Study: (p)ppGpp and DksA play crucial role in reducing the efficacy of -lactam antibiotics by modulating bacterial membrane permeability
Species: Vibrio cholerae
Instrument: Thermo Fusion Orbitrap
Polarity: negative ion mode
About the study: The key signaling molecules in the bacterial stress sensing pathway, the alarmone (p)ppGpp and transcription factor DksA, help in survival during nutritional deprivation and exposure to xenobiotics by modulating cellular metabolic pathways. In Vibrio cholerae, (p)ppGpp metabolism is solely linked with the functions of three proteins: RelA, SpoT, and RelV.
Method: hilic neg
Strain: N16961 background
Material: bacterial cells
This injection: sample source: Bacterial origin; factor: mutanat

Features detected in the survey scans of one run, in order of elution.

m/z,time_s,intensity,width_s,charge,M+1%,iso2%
258.9185,354,2.2e4,7,-,-,-
103.0399,354,2.0e4,9,-,-,-
270.8587,354,1.5e4,23,-,-,-
220.9623,354,1.2e4,9,-,-,-
344.7914,354,1.0e4,19,-,-,-
301.1519,354,9.8e3,5,-,-,-
130.0509,354,9.3e3,39,-,-,-
248.8115,354,6.1e3,21,-,-,-
370.8334,354,5.8e3,19,-,-,-
387.1887,354,5.4e3,7,-,-,-
278.9294,354,5.0e3,11,-,-,-
320.8042,354,4.8e3,18,-,-,-
784.1506,356,2.8e4,5,-,-,-
346.1622,356,1.5e4,9,-,-,-
243.0624,356,7.4e3,21,-,-,-
268.9473,358,5.4e4,9,-,-,-
289.0179,358,4.9e4,7,-,-,-
352.9971,358,4.6e4,9,-,-,-
259.1301,358,3.7e4,12,1,16,-
132.9948,358,3.3e4,14,-,-,-
403.5558,358,3.1e4,9,-,-,-
72.9929,358,2.9e4,14,-,-,-
318.8354,358,2.6e4,7,-,-,-
354.9940,358,2.5e4,9,-,-,-
320.8326,358,2.4e4,7,-,-,-
246.9001,358,2.2e4,7,-,-,-
228.9288,358,2.2e4,7,-,-,-
206.9468,358,2.1e4,7,-,-,-
342.8799,358,1.9e4,7,-,-,-
316.1516,358,1.8e4,12,-,-,-
161.0567,358,1.8e4,7,-,-,-
133.0301,358,1.7e4,12,-,-,-
170.9700,358,1.1e4,7,-,-,-
394.7652,358,9.6e3,7,-,-,-
133.1049,358,8.1e3,9,-,-,-
373.1730,358,6.6e3,12,-,-,-
356.9928,360,1.7e4,9,-,-,-
234.0621,360,1.3e4,7,-,-,-
304.8586,360,8.9e3,7,-,-,-
218.0671,360,6.8e3,21,-,-,-
181.9859,360,6.8e3,11,-,-,-
132.6081,360,5.4e3,14,-,-,-
133.0335,362,3.2e4,12,-,-,-
399.0465,362,3.1e4,7,-,-,-
717.2958,362,2.8e4,7,-,-,-
358.1442,362,2.7e4,7,2,25,-
132.9959,362,2.5e4,11,-,-,-
132.9998,362,1.8e4,14,-,-,-
215.9368,362,1.3e4,9,-,-,-
351.9976,362,9.3e3,7,-,-,-
133.4221,362,5.0e3,16,-,-,-
172.1059,362,4.7e3,14,-,-,-
257.9345,363,5.0e4,11,-,-,-
133.4234,363,2.0e4,12,-,-,-
132.6067,363,1.9e4,12,-,-,-
558.0649,363,1.9e4,9,-,-,-
133.0284,363,1.8e4,18,-,-,-
264.0726,363,1.6e4,7,-,-,-
241.9606,363,1.5e4,14,-,-,-
259.9318,363,1.4e4,9,-,-,-
215.0099,363,6.7e3,42,-,-,-
168.0277,365,4.6e4,7,-,-,-
523.1687,365,3.2e4,7,-,-,-
228.0489,365,3.0e4,7,-,-,-
373.1003,365,2.8e4,7,-,-,-
246.0621,365,2.7e4,7,-,-,-
244.0140,365,2.3e4,7,-,-,-
288.1204,365,1.9e4,7,-,-,-
230.0074,365,1.8e4,7,-,-,-
455.0977,365,1.8e4,9,-,-,-
261.9869,365,1.6e4,7,-,-,-
290.0884,365,1.5e4,7,-,-,-
304.0142,365,1.4e4,9,-,-,-
646.2581,365,1.3e4,7,-,-,-
135.0207,365,1.0e4,11,-,-,-
125.0243,365,9.3e3,9,-,-,-
146.0675,367,5.4e4,7,-,-,-
257.0069,367,5.4e4,16,-,-,-
281.9789,367,4.6e4,11,-,-,-
226.9963,367,4.1e4,12,-,-,-
146.0234,367,4.0e4,7,-,-,-
134.8646,367,3.7e4,9,-,-,-
183.9707,367,3.7e4,7,-,-,-
245.9713,367,3.6e4,7,-,-,-
123.9020,367,3.2e4,11,-,-,-
603.0041,367,2.6e4,7,-,-,-
134.8660,367,2.4e4,9,-,-,-
136.8631,367,1.7e4,7,-,-,-
145.0141,367,1.5e4,12,-,-,-
125.9001,367,1.5e4,9,-,-,-
495.1016,367,1.4e4,5,-,-,-
241.0120,367,1.2e4,7,-,-,-
118.9984,367,1.1e4,11,-,-,-
125.8990,367,1.0e4,12,-,-,-
192.9907,367,9.5e3,16,-,-,-
185.9999,367,9.3e3,7,-,-,-
144.0665,367,8.5e3,64,-,-,-
406.5431,367,8.4e3,7,-,-,-
175.0611,367,8.3e3,16,-,-,-
318.1309,367,7.5e3,7,-,-,-
354.0000,369,4.7e4,12,-,-,-
260.0890,369,4.1e4,7,-,-,-
806.3429,369,2.1e4,9,-,-,-
457.5624,369,1.6e4,7,-,-,-
98.9557,369,1.5e4,7,-,-,-
398.0536,369,1.0e4,9,-,-,-
185.0567,369,9.2e3,11,-,-,-
246.0175,369,7.1e3,58,-,-,-
614.6419,370,5.2e4,7,2,55,-
499.1073,370,4.5e4,7,-,-,-
404.1048,370,4.3e4,9,-,-,-
160.0614,370,4.0e4,9,-,-,-
618.0858,370,3.2e4,7,-,-,-
414.0212,370,3.1e4,7,-,-,-
431.1045,370,2.9e4,7,-,-,-
274.1047,370,2.9e4,7,-,-,-
356.0157,370,2.8e4,7,-,-,-
205.0354,370,2.6e4,11,-,-,-
376.0654,370,2.5e4,7,-,-,-
326.9798,370,2.4e4,7,-,-,-
156.0665,370,2.2e4,9,-,-,-
215.0327,370,2.0e4,9,-,-,-
287.0175,370,1.7e4,11,-,-,-
348.6053,370,1.4e4,7,-,-,-
215.0674,370,1.4e4,7,-,-,-
728.2290,370,1.1e4,7,-,-,-
363.6111,370,1.1e4,7,-,-,-
606.6548,370,9.8e3,7,-,-,-
169.8753,370,8.0e3,60,-,-,-
208.0017,370,6.0e3,14,-,-,-
256.0230,370,5.5e3,14,-,-,-
305.0281,372,4.0e4,7,-,-,-
363.0337,372,3.7e4,12,-,-,-
603.6610,372,2.6e4,7,2,72,-
436.9661,372,2.6e4,7,-,-,-
343.0202,372,2.4e4,7,-,-,-
470.0472,372,2.3e4,7,-,-,-
271.0340,372,2.0e4,7,-,-,-
289.1043,372,1.5e4,7,-,-,-
687.1071,372,1.4e4,7,-,-,-
463.0973,372,1.4e4,7,-,-,-
337.0556,372,9.6e3,7,-,-,-
609.0843,372,9.1e3,11,-,-,-
153.9909,372,6.9e3,9,-,-,-
211.0014,374,4.7e4,9,-,-,-
302.9446,374,4.0e4,9,-,-,-
318.5119,374,3.8e4,9,-,-,-
482.1023,374,3.7e4,7,-,-,-
530.0684,374,3.1e4,9,-,-,-
438.9817,374,2.1e4,7,-,-,-
496.9872,374,1.9e4,7,-,-,-
244.9391,374,1.8e4,9,-,-,-
442.0527,374,1.7e4,9,-,-,-
329.0306,374,1.7e4,11,-,-,-
220.9711,374,1.6e4,9,-,-,-
472.0627,374,1.5e4,7,-,-,-
311.0152,374,1.4e4,7,-,-,-
304.9419,374,1.4e4,7,-,-,-
347.0396,374,1.4e4,11,-,-,-
394.0660,374,6.2e3,7,-,-,-
164.0386,376,2.3e4,7,-,-,-
108.9018,376,2.0e4,11,-,-,-
526.9977,376,1.6e4,7,-,-,-
110.8989,376,1.5e4,9,-,-,-
203.0674,376,8.3e3,11,-,-,-
306.0500,376,5.2e3,7,-,-,-
364.9448,377,4.6e4,9,-,-,-
604.0705,377,4.4e4,7,-,-,-
398.0262,377,3.9e4,11,-,-,-
358.0547,377,3.2e4,9,-,-,-
332.9553,377,2.5e4,18,-,-,-
127.0512,377,1.9e4,9,-,-,-
306.9394,377,1.4e4,5,-,-,-
304.9238,377,1.3e4,7,-,-,-
268.9836,379,5.4e4,14,-,-,-
88.9879,379,3.0e4,27,-,-,-
462.9219,379,2.7e4,9,-,-,-
362.0510,379,2.6e4,9,-,-,-
424.9661,379,2.3e4,9,-,-,-
368.9996,379,2.0e4,12,-,-,-
243.0390,379,1.8e4,7,-,-,-
560.8990,379,1.8e4,5,-,-,-
308.9784,379,1.7e4,9,-,-,-
426.0575,379,1.4e4,7,-,-,-
402.9008,379,1.3e4,7,-,-,-
411.0217,379,1.1e4,9,-,-,-
560.0788,379,1.0e4,7,-,-,-
404.9165,379,1.0e4,9,-,-,-
213.0042,379,7.0e3,27,-,-,-
366.9605,379,6.6e3,11,-,-,-
177.0920,379,6.4e3,57,-,-,-
273.0020,379,5.6e3,11,-,-,-
93.0093,379,5.1e3,12,-,-,-
470.8857,379,5.0e3,14,-,-,-
428.8565,381,5.2e4,21,-,-,-
161.0455,381,5.1e4,11,-,-,-
387.0102,381,4.5e4,9,-,-,-
415.0051,381,3.9e4,7,-,-,-
324.9733,381,3.6e4,7,-,-,-
236.9573,381,3.5e4,9,-,-,-
214.8919,381,3.2e4,18,-,-,-
628.8654,381,3.0e4,12,-,-,-
530.8883,381,2.9e4,14,-,-,-
384.9945,381,2.9e4,12,-,-,-
431.0364,381,2.8e4,11,-,-,-
252.9522,381,2.7e4,7,-,-,-
726.8427,381,2.6e4,9,-,-,-
564.7895,381,2.6e4,16,-,-,-
393.0443,381,2.1e4,7,-,-,-
216.9285,381,2.1e4,20,-,-,-
557.0085,381,2.1e4,9,-,-,-
654.9855,381,2.0e4,11,-,-,-
113.0355,381,2.0e4,9,-,-,-
688.8866,381,1.9e4,7,-,-,-
179.0197,381,1.7e4,12,-,-,-
549.0632,381,1.6e4,9,-,-,-
184.9857,381,1.6e4,12,-,-,-
268.9162,381,1.6e4,11,-,-,-
601.1390,381,1.6e4,7,-,-,-
476.9586,381,1.5e4,12,-,-,-
328.9375,381,1.4e4,9,-,-,-
390.9009,381,1.4e4,43,-,-,-
764.7984,381,1.4e4,12,-,-,-
752.9625,381,1.3e4,7,-,-,-
114.0195,381,1.3e4,53,-,-,-
166.9751,381,1.2e4,9,-,-,-
179.0560,381,1.2e4,11,-,-,-
612.8912,381,1.1e4,11,-,-,-
824.8196,381,1.1e4,5,-,-,-
862.7755,381,1.1e4,9,-,-,-
790.9183,381,1.0e4,9,-,-,-
310.9941,381,9.8e3,14,-,-,-
221.0667,381,9.3e3,14,-,-,-
242.9913,381,8.7e3,19,-,-,-
196.9762,381,8.7e3,7,-,-,-
136.9644,381,8.7e3,27,-,-,-
692.9411,381,8.4e3,9,-,-,-
266.0705,381,8.4e3,9,-,-,-
158.9253,381,8.0e3,11,-,-,-
354.9839,381,7.9e3,9,-,-,-
270.9319,381,7.8e3,12,-,-,-
710.8688,381,7.5e3,9,-,-,-
135.9708,381,6.0e3,27,-,-,-
143.0348,381,5.4e3,46,-,-,-
178.9726,383,3.5e4,34,-,-,-
291.0836,383,2.6e4,9,-,-,-
410.0027,383,2.5e4,7,-,-,-
98.9737,383,2.4e4,14,-,-,-
610.0115,383,2.3e4,7,-,-,-
296.9785,383,2.3e4,12,-,-,-
378.9815,383,2.2e4,11,-,-,-
643.9129,383,2.1e4,7,-,-,-
358.9479,383,2.0e4,9,-,-,-
174.9469,383,1.9e4,18,-,-,-
431.9845,383,1.2e4,7,-,-,-
305.5709,383,1.2e4,7,-,-,-
341.0256,383,1.1e4,12,-,-,-
342.9841,383,1.1e4,12,-,-,-
214.0123,383,9.7e3,16,-,-,-
514.9144,383,9.3e3,20,-,-,-
198.0173,383,9.3e3,14,-,-,-
385.0658,383,6.8e3,7,-,-,-
334.9343,383,5.3e3,7,-,-,-
174.0883,385,3.4e4,9,-,-,-
545.9356,385,2.7e4,7,-,-,-
485.9144,385,2.7e4,9,-,-,-
287.9814,385,2.4e4,7,-,-,-
258.0386,385,2.4e4,12,-,-,-
587.0911,385,2.3e4,7,-,-,-
583.8915,385,2.2e4,9,-,-,-
131.0825,385,2.0e4,7,-,-,-
180.9309,385,1.9e4,25,-,-,-
334.0077,385,1.9e4,7,-,-,-
296.0518,385,1.7e4,7,-,-,-
681.8683,385,1.6e4,7,-,-,-
140.0117,385,1.6e4,7,-,-,-
423.9142,385,1.3e4,7,-,-,-
152.9957,385,1.1e4,7,-,-,-
469.9405,385,9.9e3,7,-,-,-
99.0086,385,9.8e3,51,-,-,-
567.9175,385,8.5e3,7,-,-,-
719.8249,385,7.8e3,7,-,-,-
96.9813,385,7.0e3,7,-,-,-
164.9570,385,6.6e3,9,-,-,-
165.0192,386,4.1e4,62,1,14,-
187.1088,386,1.8e4,11,-,-,-
621.8479,386,1.1e4,7,-,-,-
246.9502,386,8.8e3,21,-,-,-
432.9114,386,8.7e3,16,-,-,-
157.0507,386,4.7e3,11,-,-,-
289.1156,388,2.4e4,7,-,-,-
488.7944,388,2.1e4,11,-,-,-
666.8216,388,1.3e4,16,-,-,-
640.7015,388,1.3e4,14,-,-,-
349.0543,388,9.7e3,7,-,-,-
738.6781,388,8.8e3,14,-,-,-
183.1026,388,6.8e3,60,-,-,-
568.8442,388,6.6e3,16,-,-,-
722.7041,388,6.6e3,12,-,-,-
650.8474,388,6.3e3,11,-,-,-
748.8239,388,6.1e3,11,-,-,-
373.2095,388,6.0e3,11,-,-,-
151.0400,388,5.9e3,46,-,-,-
380.8894,388,5.4e3,50,-,-,-
257.2400,388,4.8e3,51,-,-,-
110.0358,388,4.6e3,46,-,-,-
425.0810,390,4.3e4,9,-,-,-
466.8124,390,4.1e4,20,-,-,-
314.9058,390,2.8e4,43,-,-,-
504.7684,390,2.7e4,16,-,-,-
352.8617,390,2.3e4,44,-,-,-
602.7455,390,1.8e4,11,-,-,-
332.8778,390,1.4e4,32,-,-,-
586.7714,390,1.3e4,18,-,-,-
312.8690,390,1.2e4,20,-,-,-
760.6605,390,9.7e3,5,-,-,-
156.9252,390,9.3e3,21,-,-,-
350.8248,390,9.1e3,20,-,-,-
624.7273,390,8.9e3,20,-,-,-
776.6340,390,8.6e3,7,-,-,-
526.7505,390,8.4e3,14,-,-,-
180.8399,390,7.8e3,20,-,-,-
604.8212,390,7.2e3,20,-,-,-
714.6340,390,5.7e3,14,-,-,-
642.6994,390,5.2e3,7,-,-,-
252.9055,390,5.1e3,18,-,-,-
306.8352,392,4.6e4,28,-,-,-
178.0720,392,3.1e4,7,-,-,-
308.8326,392,2.5e4,25,-,-,-
412.8828,392,1.6e4,35,-,-,-
426.7940,392,1.6e4,25,3,52,-
450.8385,392,1.4e4,41,-,-,-
406.7915,392,1.3e4,11,-,-,-
91.0300,392,1.0e4,62,-,-,-
196.9448,392,9.2e3,35,-,-,-
580.6987,392,8.9e3,16,-,-,-
482.7217,392,8.6e3,12,-,-,-
506.7662,392,7.3e3,9,-,-,-
698.6598,392,6.0e3,11,-,-,-
554.6565,392,5.9e3,9,-,-,-
95.0249,392,5.7e3,55,-,-,-
564.7247,392,5.7e3,20,-,-,-
155.0713,392,5.0e3,55,-,-,-
442.7681,393,3.0e4,18,-,-,-
444.7655,393,1.8e4,23,-,-,-
382.7652,393,1.8e4,27,-,-,-
380.7678,393,1.7e4,27,-,-,-
130.9572,393,1.4e4,25,-,-,-
578.7010,393,1.3e4,14,-,-,-
268.8794,393,1.1e4,20,-,-,-
284.7881,393,1.0e4,30,-,-,-
292.8587,393,9.9e3,23,-,-,-
316.8640,393,9.5e3,32,-,-,-
418.7238,393,9.5e3,28,-,-,-
518.6981,393,8.7e3,14,-,-,-
516.7007,393,8.2e3,21,-,-,-
616.6573,393,7.6e3,12,-,-,-
430.8548,393,7.5e3,41,-,-,-
542.7244,393,7.5e3,20,-,-,-
538.6824,393,7.3e3,12,-,-,-
281.9789,393,5.8e3,9,-,-,-
215.0328,393,5.8e3,16,-,-,-
288.1567,393,5.4e3,7,-,-,-
344.8093,393,4.9e3,12,-,-,-
454.7004,393,4.9e3,27,-,-,-
404.8122,395,2.6e4,32,-,-,-
172.8990,395,2.4e4,34,-,-,-
154.9281,395,2.1e4,28,-,-,-
388.8384,395,1.8e4,32,-,-,-
228.0280,395,1.2e4,21,-,-,-
562.7270,395,1.2e4,16,-,-,-
282.7908,395,1.1e4,32,-,-,-
464.7500,395,1.0e4,14,-,-,-
266.8169,395,9.5e3,30,-,-,-
194.9059,395,8.5e3,27,-,-,-
502.7239,395,8.2e3,14,-,-,-
404.7470,395,7.9e3,30,-,-,-
438.7265,395,5.7e3,23,-,-,-
119.0249,395,5.0e3,48,-,-,-
384.7629,395,5.0e3,28,-,-,-
121.0391,395,4.7e3,55,-,-,-
368.8537,395,4.7e3,25,-,-,-
290.8613,397,2.5e4,32,-,-,-
480.7240,397,1.2e4,14,-,-,-
364.7939,397,1.2e4,32,-,-,-
366.7911,397,1.1e4,28,-,-,-
390.8359,397,1.1e4,14,-,-,-
428.7914,397,9.8e3,34,-,-,-
117.0555,397,8.7e3,130,-,-,-
480.7422,397,8.7e3,30,-,-,-
112.8959,397,8.4e3,34,-,-,-
288.8246,397,8.4e3,18,-,-,-
244.8349,397,8.3e3,28,-,-,-
402.7496,397,7.9e3,20,-,-,-
135.0310,397,6.5e3,35,-,-,-
418.3258,397,6.4e3,41,-,-,-
440.7237,397,5.8e3,28,-,-,-
173.1182,397,5.4e3,41,-,-,-
540.6801,397,4.9e3,21,-,-,-
258.0386,399,2.5e4,14,-,-,-
